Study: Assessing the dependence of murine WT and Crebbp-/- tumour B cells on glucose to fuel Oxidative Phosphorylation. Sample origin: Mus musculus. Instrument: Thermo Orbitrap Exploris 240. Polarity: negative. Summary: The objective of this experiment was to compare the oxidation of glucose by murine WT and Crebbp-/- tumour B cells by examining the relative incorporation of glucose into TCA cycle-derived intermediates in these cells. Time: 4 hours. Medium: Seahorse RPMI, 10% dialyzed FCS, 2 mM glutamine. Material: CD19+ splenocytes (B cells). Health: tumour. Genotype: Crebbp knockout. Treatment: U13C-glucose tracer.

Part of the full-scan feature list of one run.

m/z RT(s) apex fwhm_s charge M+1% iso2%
356.904 913 3.5e5 12 - - -
813.734 913 3.3e5 20 - - -
685.789 913 3.1e5 6 - - -
190.955 913 2.6e5 12 - - -
767.748 913 2.3e5 13 - - -
154.994 913 2.2e5 13 - - -
689.451 913 2.1e5 8 - - -
100.218 913 2.1e5 11 - - -
482.871 913 2.1e5 14 - - -
188.934 913 2.1e5 9 - - -
833.744 913 1.9e5 14 - - -
705.797 913 1.9e5 12 - - -
402.884 913 1.8e5 4 - - -
83.725 913 1.8e5 10 - - -
462.868 913 1.7e5 8 - - -
774.748 913 1.7e5 12 - - -
99.006 913 1.7e5 11 - - -
495.841 913 1.5e5 11 - - -
73.726 913 1.4e5 11 - - -
745.429 913 1.2e5 8 - - -
454.876 913 1.2e5 10 - - -
694.806 913 1.2e5 13 - - -
336.894 913 1.1e5 8 - - -
761.254 913 1.1e5 6 - - -
814.236 913 1.1e5 14 - - -
130.087 913 1.0e5 7 - - -
468.855 913 9.4e4 9 - - -
374.890 913 8.7e4 12 - - -
216.968 913 8.3e4 7 - - -
438.865 913 8.1e4 8 - - -
203.987 913 6.4e4 12 - - -
203.082 914 6.4e5 15 - - -
526.829 914 5.8e5 19 - - -
749.761 914 5.0e5 15 - - -
760.752 914 4.8e5 19 - - -
416.899 914 2.9e5 12 - - -
855.725 914 2.9e5 18 - - -
686.276 914 2.7e5 21 2 64 -
136.983 914 2.3e5 14 - - -
822.753 914 2.2e5 9 - - -
769.770 914 2.1e5 12 - - -
758.778 914 2.1e5 10 - - -
102.990 914 2.1e5 14 - - -
684.107 914 1.9e5 7 - - -
845.392 914 1.8e5 15 3 90 -
754.417 914 1.7e5 21 3 122 -
697.106 914 1.4e5 17 - - -
227.948 914 1.3e5 7 - - -
702.790 914 1.3e5 6 - - -
286.891 914 1.1e5 12 - - -
588.835 914 1.0e5 10 - - -
105.038 914 1.0e5 11 - - -
602.307 914 9.6e4 14 - - -
436.844 914 8.4e4 9 - - -
110.216 914 7.7e4 11 - - -
296.908 915 4.9e5 13 - - -
738.112 915 3.2e5 8 - - -
334.910 915 2.9e5 7 - - -
440.886 915 2.7e5 5 - - -
716.788 915 2.4e5 12 - - -
772.245 915 2.4e5 21 - - -
431.868 915 2.2e5 10 - - -
186.972 915 1.9e5 14 - - -
537.833 915 1.7e5 13 - - -
750.263 915 1.6e5 15 - - -
296.919 915 1.6e5 12 - - -
116.929 915 1.3e5 6 - - -
100.983 915 1.3e5 18 - - -
228.944 915 1.2e5 12 - - -
71.014 915 1.1e5 55 - - -
141.017 915 9.9e4 5 - - -
886.726 915 7.1e4 18 - - -
210.012 915 6.8e4 6 - - -
162.964 916 2.8e5 14 - - -
124.972 916 2.4e5 5 - - -
168.962 916 1.8e5 14 - - -
387.878 916 1.6e5 10 - - -
312.011 916 1.5e5 7 - - -
760.428 916 9.3e4 11 - - -
91.040 917 1.7e5 252 - - -
224.916 917 1.3e5 17 - - -
732.427 917 1.2e5 6 - - -
200.957 917 1.1e5 21 - - -
725.107 917 9.8e4 6 3 76 -
124.040 917 8.4e4 268 - - -
306.922 917 7.8e4 6 - - -
196.936 917 5.7e4 9 - - -
158.944 917 5.6e4 7 - - -
454.852 917 5.4e4 5 - - -
760.094 918 2.0e5 19 - - -
683.774 918 1.9e5 19 - - -
790.072 918 1.4e5 20 - - -
810.070 918 1.0e5 6 - - -
878.209 918 9.1e4 6 - - -
708.271 918 7.1e4 6 - - -
180.958 918 6.2e4 6 - - -
122.971 919 1.0e5 8 - - -
116.072 919 7.0e4 8 - - -
298.047 919 5.2e4 21 - - -
283.031 919 4.0e4 49 - - -
772.745 919 1.5e5 7 - - -
845.223 919 9.1e4 6 - - -
290.029 919 8.4e4 9 - - -
800.726 919 7.2e4 7 - - -
93.001 920 1.2e5 594 - - -
732.760 920 7.6e4 7 - - -
716.757 920 6.9e4 6 - - -
641.778 920 6.6e4 7 - - -
696.779 921 2.3e5 4 - - -
116.929 921 2.0e5 4 - - -
830.050 921 1.4e5 4 - - -
799.724 922 1.6e5 5 - - -
808.059 922 9.8e4 4 - - -
794.728 922 9.2e4 7 - - -
885.694 922 9.0e4 5 - - -
556.806 922 8.7e4 7 - - -
821.719 922 8.4e4 7 1 83 -
503.824 922 8.3e4 7 - - -
737.419 922 7.9e4 5 - - -
787.400 922 7.6e4 6 - - -
843.381 922 7.5e4 6 - - -
724.086 922 7.0e4 7 - - -
810.730 922 6.9e4 5 - - -
629.785 922 6.4e4 5 - - -
752.079 922 5.6e4 6 - - -
694.263 922 3.9e4 4 - - -
673.766 923 3.9e5 6 1 11 -
620.784 923 3.1e5 6 1 21 -
693.761 923 2.6e5 6 - - -
726.748 923 2.6e5 6 - - -
779.730 923 2.6e5 5 - - -
640.779 923 2.3e5 6 - - -
832.712 923 1.9e5 5 - - -
587.797 923 1.8e5 5 - - -
746.744 923 1.6e5 5 - - -
662.773 923 1.5e5 8 - - -
609.791 923 1.4e5 7 - - -
865.372 923 1.1e5 6 - - -
688.764 923 1.0e5 6 - - -
715.755 923 9.9e4 9 - - -
759.407 923 9.6e4 6 - - -
768.738 923 9.2e4 11 - - -
757.748 923 8.6e4 4 - - -
621.285 923 6.3e4 4 2 102 -
704.765 923 6.2e4 5 - - -
777.755 923 5.2e4 7 - - -
375.869 924 5.8e5 6 - - -
840.699 924 4.6e5 6 1 10 9
734.735 924 2.8e5 6 - - -
567.801 924 2.6e5 6 - - -
754.730 924 1.2e5 5 - - -
461.837 924 1.1e5 7 - - -
670.761 924 1.0e5 4 - - -
409.356 924 8.3e4 7 - - -
564.793 924 6.8e4 4 - - -
651.783 924 6.3e4 5 - - -
116.035 924 5.7e4 235 - - -
376.371 924 5.7e4 5 - - -
534.815 924 5.7e4 4 - - -
668.763 924 5.6e4 6 - - -
818.715 924 5.2e4 4 - - -
723.742 924 5.1e4 4 - - -
776.724 924 4.8e4 5 - - -
356.374 924 4.2e4 5 - - -
355.873 925 7.4e5 6 1 6 -
628.770 925 5.7e5 5 1 7 -
73.030 925 4.6e5 56 - - -
522.806 925 4.4e5 6 - - -
562.799 925 2.8e5 7 - - -
681.753 925 2.1e5 5 - - -
575.788 925 1.6e5 5 - - -
648.766 925 1.5e5 5 - - -
701.747 925 1.4e5 5 - - -
595.784 925 1.2e5 5 - - -
787.717 925 9.9e4 5 - - -
742.722 925 9.8e4 4 - - -
678.748 925 8.8e4 4 - - -
302.891 925 7.9e4 7 - - -
342.883 925 7.4e4 7 - - -
795.704 925 6.9e4 4 - - -
140.025 925 5.3e4 57 - - -
458.829 925 4.9e4 5 - - -
425.842 925 4.5e4 4 - - -
829.708 925 3.7e4 4 - - -
456.834 926 5.8e5 7 - - -
644.744 926 2.8e5 5 - - -
856.673 926 2.7e5 5 - - -
383.856 926 2.3e5 5 - - -
750.709 926 2.1e5 4 - - -
636.757 926 1.7e5 5 - - -
469.824 926 1.3e5 5 - - -
689.740 926 1.2e5 4 - - -
583.775 926 1.1e5 4 - - -
500.824 926 1.1e5 6 - - -
656.753 926 1.0e5 4 - - -
697.727 926 8.7e4 4 - - -
284.898 926 8.1e4 7 - - -
684.737 926 5.0e4 4 - - -
92.022 926 4.1e4 255 - - -
472.808 927 3.5e5 6 - - -
424.829 927 3.5e5 5 1 24 -
538.780 927 3.4e5 6 - - -
363.860 927 3.2e5 6 - - -
578.773 927 1.8e5 5 - - -
766.683 927 1.5e5 5 - - -
872.647 927 1.5e5 5 - - -
391.843 927 1.2e5 5 - - -
516.798 927 1.1e5 6 - - -
485.798 927 1.1e5 4 - - -
477.811 927 1.0e5 4 - - -
554.754 928 2.8e5 6 - - -
371.847 928 2.3e5 5 1 16 -
660.718 928 2.2e5 4 - - -
782.657 928 1.5e5 5 - - -
594.747 928 1.5e5 5 - - -
888.621 928 1.2e5 4 - - -
607.736 928 1.0e5 4 - - -
493.785 928 9.9e4 5 - - -
638.737 928 7.7e4 5 - - -
180.932 928 7.6e4 8 - - -
556.752 928 6.4e4 6 - - -
474.806 928 4.8e4 5 - - -
716.685 928 4.0e4 4 - - -
622.763 928 3.8e4 4 - - -
710.699 928 3.7e4 6 - - -
366.844 929 6.3e5 7 - - -
488.782 929 2.5e5 6 - - -
440.803 929 2.3e5 5 1 31 -
532.772 929 1.8e5 6 - - -
676.692 929 1.8e5 4 - - -
379.833 929 1.2e5 4 - - -
798.631 929 1.2e5 5 - - -
206.911 929 1.1e5 12 - - -
610.721 929 1.1e5 5 - - -
368.842 929 8.2e4 7 - - -
654.711 929 8.0e4 5 - - -
501.772 929 6.7e4 4 - - -
410.834 929 6.1e4 6 - - -
490.780 929 5.8e4 5 - - -
632.728 929 5.5e4 5 - - -
288.896 929 4.4e4 7 - - -
448.790 930 6.6e5 6 1 10 20
382.818 930 5.2e5 8 - - -
570.728 930 2.2e5 6 - - -
548.746 930 1.7e5 8 - - -
504.757 930 1.6e5 7 - - -
814.605 930 9.9e4 5 - - -
456.777 930 9.7e4 6 1 40 -
670.685 930 7.5e4 6 - - -
387.821 930 7.3e4 4 - - -
572.726 930 6.2e4 5 - - -
509.759 930 5.9e4 4 - - -
550.744 930 5.4e4 6 - - -
816.603 930 4.6e4 7 - - -
395.807 930 4.1e4 5 - - -
692.667 931 1.2e5 5 1 20 33
384.816 931 1.2e5 7 - - -
304.870 931 1.1e5 12 - - -
830.579 931 9.1e4 6 - - -
708.640 931 9.0e4 6 - - -
426.808 931 8.9e4 7 - - -
648.702 931 8.1e4 6 - - -
588.700 931 7.2e4 6 - - -
184.929 931 7.2e4 13 - - -
626.695 931 6.8e4 6 - - -
517.746 931 5.0e4 5 - - -
506.754 931 5.0e4 8 - - -
710.638 931 4.5e4 6 - - -
526.764 931 4.4e4 8 - - -
464.764 932 4.9e5 20 1 7 29
200.942 932 3.0e5 14 - - -
586.702 932 1.9e5 8 - - -
520.731 932 1.4e5 18 - - -
846.553 932 8.6e4 7 - - -
724.614 932 8.5e4 9 - - -
808.597 932 5.5e4 7 - - -
832.577 932 5.4e4 6 - - -
606.712 932 4.8e4 5 - - -
848.551 932 4.5e4 7 - - -
503.751 932 4.5e4 14 - - -
522.728 932 4.2e4 18 - - -
398.792 933 4.6e5 18 - - -
194.908 933 2.6e5 8 - - -
156.952 933 2.4e5 16 - - -
564.720 933 1.9e5 17 - - -
400.790 933 1.3e5 19 - - -
686.659 933 9.4e4 10 - - -
404.826 933 8.3e4 18 - - -
604.674 933 6.0e4 16 - - -
566.718 933 5.8e4 18 - - -
545.742 933 5.1e4 13 - - -
642.669 933 4.4e4 17 - - -
110.001 933 4.2e4 17 - - -
604.738 933 4.0e4 13 - - -
554.728 933 3.8e4 8 - - -
595.720 933 3.7e4 11 - - -
726.612 933 3.7e4 10 - - -
320.844 933 3.2e5 15 - - -
442.782 933 1.5e5 18 - - -
119.002 933 1.2e5 13 - - -
664.677 933 8.6e4 15 1 47 -
504.782 933 6.4e4 15 - - -
626.720 933 6.1e4 16 - - -
864.525 933 5.2e4 13 - - -
156.991 933 4.5e4 16 - - -
656.688 933 4.3e4 7 - - -
282.888 933 3.9e4 13 - - -
611.694 933 3.8e4 12 - - -
480.738 934 4.6e5 16 1 6 -
360.797 934 2.5e5 14 - - -
602.676 934 1.5e5 15 - - -
140.940 934 1.1e5 13 - - -
298.862 934 9.5e4 11 - - -
536.704 934 9.4e4 14 - - -
172.926 934 9.0e4 11 - - -
702.633 934 8.0e4 13 - - -
740.588 934 7.3e4 13 - - -
682.649 934 5.6e4 11 - - -
862.527 934 5.4e4 13 - - -
764.632 934 5.4e4 11 - - -
553.729 934 5.0e4 13 - - -
802.588 934 4.9e4 11 - - -
786.614 934 4.4e4 14 - - -
196.906 934 4.3e4 15 - - -
636.622 934 3.9e4 8 - - -
592.716 934 3.8e4 10 - - -
580.694 935 2.0e5 12 1 14 -
420.800 935 2.0e5 13 - - -
156.914 935 1.6e5 10 - - -
74.968 935 1.5e5 14 - - -
338.815 935 1.3e5 10 - - -
618.650 935 1.2e5 12 - - -
642.695 935 1.1e5 14 - - -
520.756 935 1.0e5 14 - - -
260.906 935 8.1e4 10 - - -
322.842 935 8.0e4 11 - - -
718.607 935 7.0e4 10 - - -
569.703 935 6.7e4 8 - - -
634.624 935 6.1e4 9 - - -
840.545 935 6.0e4 10 - - -
254.872 935 5.6e4 9 - - -
432.738 935 5.5e4 10 - - -
824.570 935 5.0e4 15 - - -
661.672 935 4.7e4 8 - - -
551.724 935 4.6e4 7 - - -
519.725 935 4.5e4 10 - - -
511.738 935 4.4e4 8 - - -
674.642 935 4.4e4 9 - - -
742.587 935 4.4e4 9 - - -
86.985 935 4.3e4 16 - - -
177.931 935 4.3e4 9 - - -
550.725 935 4.2e4 11 - - -
653.685 935 4.1e4 12 - - -
562.716 935 4.0e4 11 - - -
444.780 935 3.9e4 17 - - -
577.690 935 3.9e4 6 - - -
238.898 935 3.8e4 7 - - -
758.560 935 3.8e4 9 - - -
804.587 935 3.7e4 9 - - -
292.828 936 5.3e5 10 - - -
374.773 936 3.6e5 10 - - -
496.711 936 3.3e5 11 - - -
294.826 936 1.7e5 10 - - -
216.916 936 1.5e5 9 - - -
596.668 936 1.5e5 9 - - -
141.974 936 1.4e5 12 - - -
172.917 936 1.3e5 40 - - -
558.712 936 1.2e5 9 1 27 40
542.738 936 9.3e4 14 1 41 36
438.771 936 8.4e4 9 - - -
460.754 936 6.8e4 13 - - -
552.678 936 5.9e4 10 - - -
476.727 936 5.8e4 10 - - -
818.563 936 5.3e4 10 - - -
398.818 936 5.3e4 11 - - -
644.693 936 5.3e4 8 1 67 55
630.672 936 5.3e4 6 1 62 -
570.702 936 5.2e4 10 - - -
782.605 936 4.5e4 5 - - -
734.580 936 4.4e4 7 - - -
673.663 936 4.3e4 6 - - -
820.561 936 4.3e4 10 - - -
240.857 936 4.1e4 10 - - -
538.728 936 4.1e4 9 - - -
222.021 936 4.1e4 31 - - -
669.658 936 4.0e4 5 - - -
222.891 936 4.0e4 14 - - -
842.543 936 3.9e4 11 - - -
698.622 936 3.9e4 7 - - -
578.689 936 3.7e4 7 - - -
336.817 937 4.4e5 10 - - -
414.766 937 3.6e5 13 - - -
116.929 937 2.0e5 7 - - -
436.774 937 1.9e5 10 - - -
482.735 937 1.6e5 17 - - -
416.764 937 1.4e5 10 - - -
376.771 937 1.2e5 11 - - -
680.651 937 1.0e5 8 1 45 -
512.685 937 1.0e5 9 - - -
474.730 937 1.0e5 9 - - -
